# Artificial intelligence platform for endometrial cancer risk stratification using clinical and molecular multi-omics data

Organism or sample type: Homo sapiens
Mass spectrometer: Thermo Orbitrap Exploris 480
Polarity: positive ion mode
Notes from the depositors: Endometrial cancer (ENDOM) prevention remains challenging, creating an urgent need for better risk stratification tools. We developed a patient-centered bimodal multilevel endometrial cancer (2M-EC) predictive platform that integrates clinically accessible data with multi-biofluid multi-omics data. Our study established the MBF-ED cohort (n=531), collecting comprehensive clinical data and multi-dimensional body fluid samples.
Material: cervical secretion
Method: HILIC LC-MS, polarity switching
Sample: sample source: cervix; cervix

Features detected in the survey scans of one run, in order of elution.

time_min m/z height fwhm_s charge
4.45 673.229 8.2e5 9 -
4.45 772.483 7.6e5 10 3
4.45 187.096 7.5e5 6 -
4.45 664.624 6.8e5 8 -
4.45 664.023 6.8e5 8 -
4.45 268.152 5.9e5 6 -
4.45 664.825 4.0e5 11 -
4.45 1116.667 3.9e5 7 3
4.45 656.021 3.4e5 9 -
4.45 673.631 3.3e5 7 -
4.45 573.366 3.2e5 9 -
4.45 686.422 3.0e5 5 -
4.46 1109.694 6.7e5 8 1
4.46 1110.028 5.6e5 11 3
4.46 1094.687 5.2e5 7 3
4.46 199.180 4.2e5 11 -
4.46 853.016 3.9e5 7 2
4.46 1102.326 3.2e5 8 -
4.46 1124.036 3.2e5 13 3
4.46 144.138 2.9e5 47 -
4.46 830.752 2.8e5 10 -
4.46 794.134 2.5e5 5 -
4.46 823.486 2.5e5 4 -
4.46 1101.659 2.5e5 5 1
4.47 836.777 1.4e6 10 2
4.47 847.784 1.3e6 10 2
4.47 847.534 8.4e5 7 2
4.47 691.040 6.7e5 11 -
4.47 595.128 6.3e5 6 -
4.47 104.992 6.1e5 62 -
4.47 682.235 6.0e5 8 -
4.47 617.141 5.6e5 5 -
4.47 690.438 5.0e5 12 -
4.47 853.266 4.3e5 9 -
4.47 1153.720 4.1e5 9 -
4.47 616.891 3.9e5 7 2
4.47 827.012 2.9e5 7 -
4.47 841.757 2.6e5 7 2
4.48 869.797 1.1e6 11 2
4.48 816.509 7.0e5 11 3
4.48 801.834 6.2e5 9 3
4.48 233.150 5.3e5 6 -
4.48 1125.036 5.2e5 8 -
4.48 605.884 5.1e5 6 -
4.48 278.067 4.7e5 7 -
4.48 864.273 4.3e5 5 -
4.48 578.705 4.0e5 5 -
4.48 842.011 3.9e5 7 -
4.48 875.279 3.7e5 7 -
4.48 578.539 3.5e5 9 -
4.48 1168.730 3.3e5 12 -
4.48 1131.678 3.0e5 6 -
4.48 1116.335 2.9e5 6 1
4.48 1154.386 2.8e5 12 -
4.48 302.219 2.8e5 5 -
4.48 808.810 2.7e5 7 3
4.49 71.060 2.3e6 12 -
4.49 858.790 1.4e6 7 2
4.49 858.540 8.3e5 8 2
4.49 690.639 7.8e5 10 -
4.49 869.547 6.6e5 9 2
4.49 717.456 4.6e5 11 -
4.49 864.023 4.2e5 11 2
4.49 593.214 3.8e5 9 3
4.49 875.030 3.4e5 12 -
4.49 700.046 3.2e5 7 -
4.49 1138.714 2.7e5 8 3
4.50 699.644 6.6e5 11 -
4.50 880.554 6.4e5 9 2
4.50 831.185 6.0e5 9 3
4.50 699.244 5.5e5 7 -
4.50 628.148 5.4e5 8 2
4.50 627.897 4.6e5 11 2
4.50 606.135 4.0e5 9 -
4.50 855.531 3.4e5 12 -
4.50 98.071 3.2e5 21 -
4.50 691.240 2.7e5 10 -
4.51 880.804 1.2e6 8 2
4.51 690.840 7.7e5 9 -
4.51 708.250 6.9e5 9 -
4.51 129.102 6.5e5 21 -
4.51 845.860 5.4e5 9 3
4.51 639.154 5.1e5 9 2
4.51 600.551 4.8e5 4 3
4.51 903.569 4.8e5 9 -
4.51 892.562 4.5e5 13 -
4.51 716.854 4.3e5 9 -
4.51 585.876 3.4e5 13 -
4.51 886.037 2.9e5 11 2
4.53 891.811 9.6e5 10 2
4.53 892.061 9.0e5 10 -
4.53 717.055 7.1e5 11 -
4.53 708.651 6.2e5 11 -
4.53 699.846 5.3e5 10 -
4.53 1154.053 4.8e5 10 -
4.53 649.911 4.8e5 8 -
4.53 908.050 3.4e5 13 2
4.53 708.852 3.1e5 8 -
4.53 833.017 2.7e5 9 2
4.53 1183.070 2.5e5 9 -
4.53 852.837 2.4e5 7 -
4.54 708.451 7.7e5 9 -
4.54 726.061 6.4e5 11 -
4.54 638.905 4.6e5 8 2
4.54 607.722 2.5e5 7 3
4.55 708.049 3.9e5 7 -
4.55 1168.394 3.0e5 9 -
4.55 180.102 2.9e5 7 -
4.55 134.117 2.4e5 6 -
4.56 84.081 1.7e6 54 -
4.56 717.256 8.1e5 11 -
4.56 725.860 6.6e5 10 -
4.56 734.666 6.4e5 12 -
4.56 615.394 3.6e5 10 -
4.56 897.043 3.1e5 12 2
4.56 919.306 3.0e5 5 -
4.56 908.300 2.4e5 8 -
4.56 735.267 2.4e5 12 -
4.57 902.817 9.1e5 9 2
4.57 903.068 8.6e5 11 -
4.57 743.671 6.4e5 7 -
4.57 860.535 6.0e5 9 3
4.57 890.221 5.5e5 9 3
4.57 875.212 5.3e5 7 3
4.57 650.161 5.1e5 10 -
4.57 726.261 5.0e5 11 -
4.57 622.565 4.6e5 6 3
4.57 902.567 4.6e5 11 -
4.57 725.659 4.5e5 11 -
4.57 734.465 4.4e5 13 1
4.57 650.412 4.2e5 11 -
4.57 102.091 4.2e5 57 -
4.57 660.917 3.9e5 10 2
4.57 629.903 3.7e5 11 3
4.57 607.890 3.4e5 9 2
4.57 152.071 3.1e5 17 -
4.57 600.718 3.0e5 14 -
4.57 752.878 2.9e5 13 -
4.57 919.056 2.8e5 9 -
4.57 717.657 2.8e5 6 -
4.57 877.544 2.6e5 5 -
4.58 260.053 9.8e5 10 -
4.58 752.477 7.1e5 11 -
4.58 734.866 6.6e5 7 -
4.58 735.067 5.7e5 7 -
4.58 277.176 4.9e5 11 -
4.58 615.227 4.1e5 5 3
4.58 637.407 3.9e5 11 -
4.58 744.073 3.4e5 9 -
4.58 130.123 2.7e5 25 -
4.58 882.521 2.4e5 9 -
4.59 244.155 2.7e6 5 1
4.59 252.171 1.7e6 18 1
4.59 99.092 1.6e6 29 -
4.59 244.079 1.3e6 8 -
4.59 925.081 9.8e5 7 -
4.59 913.823 9.5e5 9 2
4.59 936.088 7.3e5 9 -
4.59 935.837 7.1e5 9 -
4.59 947.094 7.0e5 8 -
4.59 672.174 6.2e5 6 -
4.59 891.561 6.1e5 9 -
4.59 904.563 5.9e5 8 3
4.59 661.168 5.4e5 9 2
4.59 682.930 5.3e5 9 2
4.59 913.573 5.3e5 7 2
4.59 694.188 5.0e5 9 -
4.59 693.937 4.6e5 10 2
4.59 281.107 4.6e5 6 -
4.59 110.071 4.5e5 26 -
4.59 925.584 4.1e5 9 -
4.59 144.113 2.8e5 26 -
4.59 126.066 2.8e5 9 -
4.59 622.398 2.7e5 7 2
4.59 761.682 2.6e5 6 -
4.59 138.055 2.6e5 13 -
4.60 103.054 1.3e6 7 -
4.60 89.035 1.0e6 13 -
4.60 231.091 6.3e5 9 -
4.60 630.070 6.2e5 7 -
4.60 761.282 6.0e5 9 -
4.60 761.483 5.7e5 8 -
4.60 243.061 5.3e5 5 -
4.60 770.288 5.0e5 9 -
4.60 671.924 4.9e5 7 2
4.60 889.887 4.6e5 9 1
4.60 227.086 4.4e5 5 -
4.60 683.182 4.2e5 9 -
4.60 149.060 4.1e5 6 -
4.60 743.270 4.1e5 10 -
4.60 924.581 4.0e5 11 -
4.60 947.595 3.2e5 11 -
4.60 930.064 2.6e5 7 2
4.60 930.313 2.4e5 10 -
4.61 924.830 7.6e5 9 2
4.61 761.081 6.7e5 9 -
4.61 752.276 5.9e5 9 -
4.61 957.850 5.7e5 10 2
4.61 743.872 5.5e5 9 -
4.61 205.097 5.3e5 6 -
4.61 752.075 4.0e5 9 1
4.61 118.065 3.7e5 7 -
4.61 629.735 3.3e5 5 -
4.61 941.565 3.0e5 11 -
4.61 644.410 2.7e5 9 3
4.63 188.071 2.3e6 6 1
4.63 210.050 1.3e6 7 -
4.63 936.338 6.7e5 8 -
4.63 770.087 6.5e5 10 -
4.63 769.887 5.5e5 11 -
4.63 752.677 5.1e5 11 -
4.63 705.195 5.0e5 8 2
4.63 957.600 4.4e5 9 2
4.63 257.150 3.3e5 6 -
4.63 652.250 3.0e5 9 -
4.63 760.881 2.8e5 11 -
4.63 146.060 2.7e5 5 -
4.63 414.270 2.6e5 25 -
4.63 926.551 2.6e5 7 -
4.63 694.689 2.5e5 7 -
4.64 716.200 6.7e5 7 -
4.64 968.857 5.6e5 11 2
4.64 226.024 5.5e5 7 -
4.64 934.247 5.4e5 9 -
4.64 948.590 5.0e5 7 1
4.64 919.240 4.5e5 10 3
4.64 934.581 4.4e5 10 -
4.64 935.588 4.3e5 11 1
4.64 968.607 3.6e5 12 2
4.64 949.257 3.6e5 10 -
4.64 779.293 3.5e5 9 -
4.64 704.944 3.5e5 10 -
4.64 253.109 3.3e5 9 -
4.64 963.332 3.0e5 5 -
4.64 963.083 2.6e5 10 -
4.65 946.844 6.1e5 11 2
4.65 778.892 5.7e5 11 -
4.65 705.444 5.2e5 11 2
4.65 652.083 4.9e5 6 -
4.65 637.240 4.7e5 9 3
4.65 778.692 4.7e5 12 -
4.65 159.092 4.5e5 6 -
4.65 779.093 4.4e5 11 -
4.65 948.923 4.2e5 9 -
4.65 131.106 3.2e5 11 -
4.65 644.578 3.1e5 13 3
4.65 249.061 2.7e5 5 -
4.65 796.904 2.7e5 9 -
4.66 319.136 9.9e5 6 -
4.66 727.208 4.8e5 9 2
4.66 796.302 4.4e5 13 -
4.66 990.871 4.3e5 12 -
4.66 659.253 4.0e5 12 3
4.66 963.267 3.7e5 11 3
4.66 127.050 3.5e5 35 -
4.66 979.614 3.3e5 9 2
4.66 673.929 2.7e5 9 -
4.66 990.619 2.6e5 9 -
4.66 605.385 2.5e5 17 -
4.66 765.465 2.4e5 11 -
4.66 974.339 2.4e5 10 -
4.67 335.110 5.9e5 5 -
4.67 1002.127 5.2e5 9 -
4.67 715.951 5.1e5 8 2
4.67 738.214 4.7e5 7 -
4.67 769.686 4.5e5 9 1
4.67 726.957 4.5e5 9 2
4.67 738.465 4.4e5 7 -
4.67 651.916 4.2e5 8 -
4.67 796.703 4.1e5 9 -
4.67 112.062 4.0e5 26 -
4.67 787.898 3.9e5 11 -
4.67 1013.135 3.8e5 12 -
4.67 297.155 3.5e5 6 -
4.67 113.082 3.4e5 10 -
4.67 778.491 3.3e5 13 1
4.67 622.732 2.9e5 13 -
4.67 788.099 2.5e5 11 -
4.68 787.696 5.7e5 9 -
4.68 674.096 4.9e5 12 -
4.68 88.087 4.9e5 13 -
4.68 666.591 4.1e5 10 3
4.68 963.932 3.2e5 12 -
4.69 85.051 4.0e5 10 -
4.69 1001.876 3.7e5 13 2
4.69 823.120 3.6e5 9 -
4.69 681.601 3.4e5 5 -
4.69 203.139 3.1e5 5 -
4.69 594.178 3.0e5 9 -
4.69 651.749 3.0e5 5 -
4.69 674.262 2.6e5 10 -
4.69 659.087 2.5e5 9 3
4.70 322.055 2.1e6 7 1
4.70 152.057 1.0e6 7 -
4.70 306.081 9.2e5 7 -
4.70 805.508 5.4e5 9 -
4.70 991.121 5.0e5 10 2
4.70 991.372 4.8e5 11 -
4.70 979.864 4.8e5 11 2
4.70 805.308 4.7e5 10 -
4.70 1012.884 4.7e5 8 -
4.70 814.113 4.6e5 11 -
4.70 749.220 4.5e5 10 2
4.70 1007.623 3.9e5 8 -
4.70 358.208 3.5e5 6 -
4.70 832.126 3.4e5 11 -
4.70 1002.628 3.2e5 11 -
4.70 738.716 3.1e5 7 -
4.70 688.939 3.0e5 15 -
4.70 284.099 2.9e5 7 -
4.70 594.379 2.8e5 7 -
4.70 760.727 2.7e5 11 -
4.70 804.908 2.7e5 12 -
4.70 82.065 2.5e5 27 -
4.70 603.184 2.5e5 7 -
4.70 985.592 2.4e5 14 -
4.71 85.028 7.0e5 6 -
4.71 796.502 6.1e5 13 -
4.71 379.136 4.6e5 6 -
4.71 813.913 4.5e5 11 -
4.71 666.758 4.3e5 13 -
4.71 749.471 4.2e5 15 2
4.71 771.233 4.1e5 9 -
4.71 814.314 3.5e5 7 -
4.71 688.771 3.4e5 17 -
4.71 977.940 3.1e5 9 3
4.71 695.942 3.0e5 11 -
4.71 649.412 3.0e5 21 -
4.71 173.081 2.9e5 5 -
4.71 1024.391 2.7e5 13 -
4.71 681.100 2.4e5 5 3
4.71 674.429 2.4e5 9 -
4.73 363.163 5.5e5 6 -
4.73 192.040 4.9e5 7 -
4.73 770.983 4.8e5 11 -
4.73 805.108 4.6e5 5 -
4.73 822.718 4.2e5 11 -
4.73 703.447 3.8e5 6 -
4.73 341.181 3.4e5 5 -
4.73 1035.147 3.4e5 11 -
4.73 978.608 2.9e5 7 -
4.73 992.950 2.9e5 13 3
4.74 176.066 1.7e6 7 -
4.74 275.111 1.5e6 7 -
4.74 840.528 6.0e5 13 1
4.74 822.919 4.3e5 11 -
4.74 423.163 4.1e5 5 -
4.74 326.217 4.1e5 10 -
4.74 1013.384 4.0e5 11 -
4.74 782.490 4.0e5 9 -
4.74 760.478 3.9e5 7 -
4.74 796.102 3.5e5 9 -
4.74 822.516 3.2e5 19 -
4.74 1046.153 3.1e5 16 -
4.74 1034.897 2.9e5 14 2
4.74 1021.968 2.8e5 11 3
4.74 782.741 2.7e5 11 -
4.74 970.578 2.6e5 10 -
4.74 703.612 2.5e5 12 -
4.75 793.497 4.8e5 7 -
4.75 760.227 4.5e5 10 -
4.75 681.266 4.3e5 7 -
4.75 831.723 4.1e5 7 -
4.75 840.729 3.8e5 15 -
4.75 849.334 3.7e5 13 -
4.75 710.784 3.2e5 10 -
4.76 446.260 6.2e5 5 -
4.76 291.084 5.8e5 6 -
4.76 402.233 4.7e5 6 -
4.76 849.134 4.2e5 13 -
4.76 793.247 4.0e5 13 2
4.76 1024.141 4.0e5 12 -
4.76 840.328 3.9e5 8 -
4.76 831.924 3.6e5 14 -
4.76 467.189 3.6e5 5 -
4.76 253.128 3.3e5 5 -
4.76 696.109 3.0e5 12 3
4.76 620.795 2.9e5 4 -
4.76 696.276 2.9e5 9 -
4.76 200.176 2.8e5 7 -
4.76 638.204 2.8e5 11 -
4.76 1022.635 2.6e5 6 1
4.77 158.118 5.0e5 7 -
4.77 1045.904 4.3e5 9 2
4.77 815.510 4.0e5 15 -
4.77 771.484 3.8e5 8 1
4.77 407.189 3.7e5 6 -
4.77 866.744 3.7e5 11 -
4.77 857.940 3.6e5 9 -
4.77 511.215 3.3e5 5 -
4.77 1023.890 3.3e5 11 -
4.77 638.405 3.1e5 11 -
4.77 1056.910 3.0e5 11 -
4.77 1051.649 3.0e5 13 -
4.77 647.010 2.8e5 11 -
4.77 629.600 2.7e5 8 -
4.77 1036.642 2.7e5 19 3
4.77 823.320 2.6e5 11 -
4.77 849.734 2.5e5 9 -
4.77 771.735 2.5e5 7 -
